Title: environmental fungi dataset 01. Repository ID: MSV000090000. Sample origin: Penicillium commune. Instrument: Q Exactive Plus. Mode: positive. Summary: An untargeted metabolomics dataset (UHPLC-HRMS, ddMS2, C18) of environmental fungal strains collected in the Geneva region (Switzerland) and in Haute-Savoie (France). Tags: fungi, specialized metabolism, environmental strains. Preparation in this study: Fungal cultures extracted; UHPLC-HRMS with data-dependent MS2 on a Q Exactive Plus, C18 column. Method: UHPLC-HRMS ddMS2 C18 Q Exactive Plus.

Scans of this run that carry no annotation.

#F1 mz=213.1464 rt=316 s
57.071:3.9, 69.071:4.2, 70.029:4.2, 70.066:3.7, 83.086:3.6, 88.076:81.3, 97.102:2.8, 100.076:2.9, 114.091:3.4, 127.018:2.5, 131.081:4.0, 213.144:100.0

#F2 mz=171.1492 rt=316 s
55.055:10.1, 69.071:2.6, 72.045:55.8, 83.086:13.7, 89.072:60.4, 93.058:2.6, 171.149:100.0

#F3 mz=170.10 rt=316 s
55.935:2.0, 65.039:0.7, 66.943:0.8, 92.050:13.1, 93.058:20.8, 128.951:8.1, 146.962:7.2, 153.070:0.7, 170.097:100.0

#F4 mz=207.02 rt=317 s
55.019:25.1, 115.022:3.4, 115.964:100.0, 116.972:28.1, 133.975:51.4, 143.016:30.9, 156.991:9.1, 165.991:9.9, 184.002:27.6

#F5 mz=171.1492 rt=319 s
55.055:8.4, 69.071:3.0, 72.045:59.2, 83.086:16.4, 89.072:60.3, 93.053:2.4, 94.061:2.9, 171.149:100.0

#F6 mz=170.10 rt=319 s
66.942:1.3, 92.050:12.6, 93.058:20.6, 128.951:6.2, 146.962:6.6, 153.070:0.6, 170.097:100.0

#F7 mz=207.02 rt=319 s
55.019:24.8, 115.022:3.3, 115.965:100.0, 116.972:29.8, 133.975:48.2, 143.016:34.0, 156.991:8.5, 165.991:10.4, 175.043:3.2, 184.001:24.8

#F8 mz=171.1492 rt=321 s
55.055:10.3, 69.071:3.4, 72.045:57.1, 83.086:16.0, 89.072:59.3, 93.058:2.2, 94.061:2.9, 171.149:100.0

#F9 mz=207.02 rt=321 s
55.019:22.6, 115.965:100.0, 116.972:23.9, 133.975:43.0, 143.017:28.0, 156.991:8.2, 165.991:9.2, 184.002:26.0

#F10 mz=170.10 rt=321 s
55.935:1.3, 65.039:1.2, 88.969:0.7, 92.050:12.1, 93.058:20.2, 128.951:6.8, 146.961:6.7, 153.070:1.2, 170.097:100.0

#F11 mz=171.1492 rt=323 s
55.055:9.8, 69.071:2.5, 72.045:59.0, 83.086:14.1, 89.072:61.0, 94.061:2.7, 171.149:100.0

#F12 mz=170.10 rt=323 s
55.935:1.7, 65.039:0.7, 66.944:1.5, 92.050:13.0, 93.058:21.8, 128.951:6.1, 146.961:5.6, 153.070:1.3, 170.097:100.0

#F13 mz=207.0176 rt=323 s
55.019:21.8, 115.964:100.0, 116.972:24.9, 133.975:42.8, 143.016:25.9, 156.991:5.6, 165.992:9.3, 184.002:23.9

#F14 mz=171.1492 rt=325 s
55.055:11.2, 69.071:3.1, 72.045:57.8, 83.086:15.1, 89.072:60.9, 93.058:3.2, 94.061:3.2, 171.149:100.0

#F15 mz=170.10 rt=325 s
55.935:1.8, 65.039:1.3, 92.050:13.8, 93.058:20.6, 128.951:6.6, 146.962:5.8, 153.069:0.7, 170.097:100.0

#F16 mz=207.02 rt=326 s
55.019:24.2, 66.964:6.1, 115.964:100.0, 116.972:26.6, 133.975:41.9, 143.016:28.9, 165.991:8.8, 184.002:23.2

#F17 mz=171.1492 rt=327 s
55.055:7.9, 67.089:2.0, 72.045:59.4, 83.086:12.2, 89.072:64.0, 93.058:2.3, 171.149:100.0

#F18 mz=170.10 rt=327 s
65.039:1.9, 92.050:13.0, 93.058:22.7, 128.951:6.9, 146.962:5.4, 153.070:0.8, 170.097:100.0

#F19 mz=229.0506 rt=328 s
66.943:11.0, 229.051:100.0

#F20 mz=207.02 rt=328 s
55.019:23.1, 115.965:100.0, 116.972:25.6, 133.975:38.4, 143.016:24.4, 156.991:6.0, 165.991:9.6, 184.002:24.4

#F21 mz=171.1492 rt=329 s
55.055:10.3, 69.071:2.9, 72.045:60.9, 83.086:15.1, 89.072:63.9, 94.061:3.0, 171.149:100.0

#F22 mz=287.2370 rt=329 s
69.071:4.8, 81.070:4.4, 93.070:5.6, 95.086:17.1, 105.070:6.8, 107.086:14.0, 109.102:19.5, 119.086:4.9, 121.101:27.5, 123.081:13.8, 123.117:5.4, 143.086:7.0, 145.101:5.8, 157.101:5.1, 159.117:16.3, 175.147:4.7, 177.164:19.1, 213.164:42.5, 229.195:5.9, 263.890:12.6, 269.227:79.5, 287.237:100.0

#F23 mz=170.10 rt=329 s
55.935:1.7, 65.040:1.2, 88.969:0.7, 92.050:14.3, 93.058:23.0, 128.951:7.4, 146.962:5.9, 170.097:100.0

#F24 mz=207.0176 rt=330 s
55.019:20.4, 115.965:100.0, 116.972:27.4, 133.975:47.1, 143.016:24.3, 156.991:5.6, 165.991:9.2, 184.002:26.5

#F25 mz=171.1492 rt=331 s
55.055:10.1, 72.045:58.0, 83.086:14.4, 89.072:65.6, 94.061:3.1, 171.149:100.0

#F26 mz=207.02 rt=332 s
55.019:21.0, 115.021:3.5, 115.964:100.0, 116.972:24.5, 133.975:46.9, 143.016:29.1, 156.991:3.2, 165.992:8.7, 184.002:29.4

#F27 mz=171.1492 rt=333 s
55.055:8.8, 69.071:3.8, 72.045:55.9, 83.086:14.2, 89.072:62.7, 93.058:2.3, 171.149:100.0

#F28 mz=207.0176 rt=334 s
55.019:24.6, 84.947:3.2, 115.022:5.9, 115.965:100.0, 116.972:21.4, 133.975:45.4, 143.016:25.0, 156.991:6.2, 165.991:9.3, 184.002:29.7

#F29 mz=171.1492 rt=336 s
55.055:9.0, 66.024:4.5, 72.045:57.6, 83.086:14.0, 89.072:55.8, 93.058:2.2, 171.149:100.0

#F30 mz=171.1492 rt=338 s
55.055:10.0, 72.045:54.8, 83.086:15.1, 89.072:56.6, 92.050:2.2, 171.149:100.0

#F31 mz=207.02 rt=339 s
55.019:23.3, 65.958:11.4, 115.022:3.0, 115.965:100.0, 116.972:24.2, 129.980:3.4, 133.975:41.9, 143.016:28.5, 156.991:6.7, 165.992:8.0, 184.002:23.8

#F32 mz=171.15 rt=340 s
55.055:11.3, 69.071:2.5, 72.045:57.2, 83.086:12.5, 89.072:57.7, 93.058:3.1, 171.149:100.0

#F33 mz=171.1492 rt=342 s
55.055:11.6, 69.071:3.4, 72.045:61.9, 83.086:15.4, 89.072:63.2, 93.058:2.8, 171.149:100.0

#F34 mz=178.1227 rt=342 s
58.066:17.0, 59.074:1.6, 66.945:1.1, 88.022:8.5, 91.055:33.4, 119.050:33.8, 121.065:1.7, 178.123:100.0

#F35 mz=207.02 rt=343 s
55.019:25.7, 115.965:100.0, 116.972:28.5, 133.975:47.3, 143.016:24.6, 156.991:8.1, 165.991:10.3, 184.002:30.2

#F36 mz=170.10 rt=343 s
65.040:0.7, 65.959:2.2, 65.963:0.6, 92.050:13.5, 93.058:19.9, 128.952:5.0, 146.962:4.1, 153.070:0.8, 170.097:100.0

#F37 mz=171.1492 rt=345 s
55.055:8.0, 66.944:2.9, 69.071:2.4, 72.045:51.2, 83.086:14.9, 89.072:58.7, 94.061:3.1, 100.112:2.7, 171.149:100.0

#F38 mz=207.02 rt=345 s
55.019:18.1, 115.965:100.0, 116.972:27.4, 133.975:43.6, 143.016:25.1, 156.991:8.0, 165.991:8.2, 184.002:30.0

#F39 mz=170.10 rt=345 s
55.935:0.8, 65.039:0.8, 92.050:14.2, 93.058:21.8, 128.951:5.5, 146.962:3.9, 170.097:100.0

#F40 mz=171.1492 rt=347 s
55.055:9.7, 72.045:60.5, 83.086:16.4, 89.072:60.0, 94.062:2.6, 171.149:100.0

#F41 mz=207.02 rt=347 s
55.019:19.3, 115.965:100.0, 116.972:28.1, 133.975:34.8, 143.016:18.2, 156.991:7.0, 165.991:8.1, 184.002:27.2

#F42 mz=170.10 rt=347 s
65.039:0.7, 67.090:1.1, 92.050:13.4, 93.058:17.7, 128.951:5.1, 146.962:3.8, 153.070:0.6, 170.097:100.0

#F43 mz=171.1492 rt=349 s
55.055:9.6, 69.071:2.6, 72.045:52.0, 83.086:15.5, 89.072:57.2, 93.058:3.4, 94.062:2.2, 171.149:100.0

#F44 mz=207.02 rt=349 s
55.019:20.4, 115.022:5.6, 115.965:100.0, 116.972:30.7, 133.975:44.2, 143.016:21.9, 156.991:7.5, 165.991:10.4, 184.002:30.4

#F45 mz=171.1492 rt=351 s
55.055:10.3, 72.045:60.9, 83.086:18.0, 89.072:62.3, 94.061:2.8, 171.149:100.0

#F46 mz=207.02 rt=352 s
55.019:17.6, 115.965:100.0, 116.972:25.7, 133.975:37.7, 143.016:20.4, 156.991:7.8, 165.991:9.2, 184.002:28.9

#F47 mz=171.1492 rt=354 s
55.055:8.6, 72.045:56.6, 83.086:14.7, 89.072:56.6, 94.061:3.6, 171.149:100.0

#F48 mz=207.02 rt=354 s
55.019:18.2, 115.964:100.0, 116.972:26.4, 133.975:56.4, 143.016:21.3, 156.991:7.0, 165.991:10.2, 184.001:29.7

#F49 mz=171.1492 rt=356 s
55.055:8.3, 69.071:2.5, 72.045:52.1, 83.086:14.3, 89.072:53.9, 93.058:2.6, 94.061:1.6, 171.149:100.0

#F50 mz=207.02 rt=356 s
55.019:20.0, 115.965:100.0, 116.972:24.2, 133.975:46.5, 143.016:22.7, 156.991:7.9, 165.992:11.4, 184.002:31.3

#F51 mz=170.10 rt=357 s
65.039:1.4, 67.090:1.4, 92.050:12.4, 93.058:21.1, 128.951:3.7, 146.961:4.1, 153.070:0.8, 170.097:100.0

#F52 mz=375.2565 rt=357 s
55.019:64.7, 57.071:35.7, 71.086:37.3, 85.102:23.0, 89.006:16.7, 99.118:3.8, 115.022:14.3, 143.016:100.0, 175.043:45.4, 193.053:46.2, 194.141:3.4, 283.159:3.6, 343.231:16.7, 375.257:3.9

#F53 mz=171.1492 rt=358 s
55.055:8.9, 66.942:2.3, 72.045:57.6, 83.086:12.2, 89.072:57.5, 93.058:3.0, 171.149:100.0

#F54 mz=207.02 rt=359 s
55.019:19.5, 115.964:100.0, 116.972:23.5, 133.975:46.2, 143.016:23.0, 156.991:7.0, 165.991:8.2, 184.002:25.1

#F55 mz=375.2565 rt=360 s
55.019:54.9, 57.071:36.4, 71.087:20.2, 85.102:16.2, 89.006:11.0, 115.022:11.9, 143.016:100.0, 161.027:5.0, 175.043:51.1, 193.053:38.6, 343.229:19.8, 375.255:13.1

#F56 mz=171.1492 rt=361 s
55.055:10.9, 72.045:53.6, 83.086:13.7, 89.072:50.9, 93.058:3.4, 94.061:2.7, 100.112:2.7, 171.149:100.0

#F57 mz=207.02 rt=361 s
55.019:21.1, 115.965:100.0, 116.972:31.8, 129.980:3.1, 133.975:45.8, 143.016:21.7, 156.991:7.8, 165.991:10.9, 184.002:28.6

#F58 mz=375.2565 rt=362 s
55.019:59.7, 57.071:23.9, 71.086:22.4, 85.102:10.9, 89.006:12.0, 115.021:18.1, 143.016:100.0, 161.026:3.9, 175.043:45.1, 193.053:33.3, 343.230:15.8, 375.256:7.6

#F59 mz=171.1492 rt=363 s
55.055:9.2, 72.045:56.1, 83.086:14.0, 89.072:61.8, 94.061:3.2, 100.113:2.7, 171.149:100.0

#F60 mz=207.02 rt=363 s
55.019:14.9, 115.964:100.0, 116.972:30.1, 133.975:47.1, 143.017:18.3, 156.991:8.5, 165.991:10.8, 184.002:25.9

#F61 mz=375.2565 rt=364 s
55.019:58.7, 57.071:21.8, 71.086:18.1, 73.029:3.7, 85.102:12.3, 89.006:12.9, 115.022:10.0, 143.016:100.0, 175.043:42.1, 193.053:31.3, 343.230:19.6, 375.257:9.4

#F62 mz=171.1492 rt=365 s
55.055:8.2, 66.944:3.3, 69.071:2.9, 72.045:55.4, 83.086:14.8, 89.072:58.2, 92.050:2.7, 93.058:2.2, 100.113:2.8, 171.149:100.0

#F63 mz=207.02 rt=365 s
55.019:18.1, 115.965:100.0, 116.972:27.0, 133.975:51.3, 143.016:18.4, 156.991:7.2, 165.991:13.3, 184.002:27.7
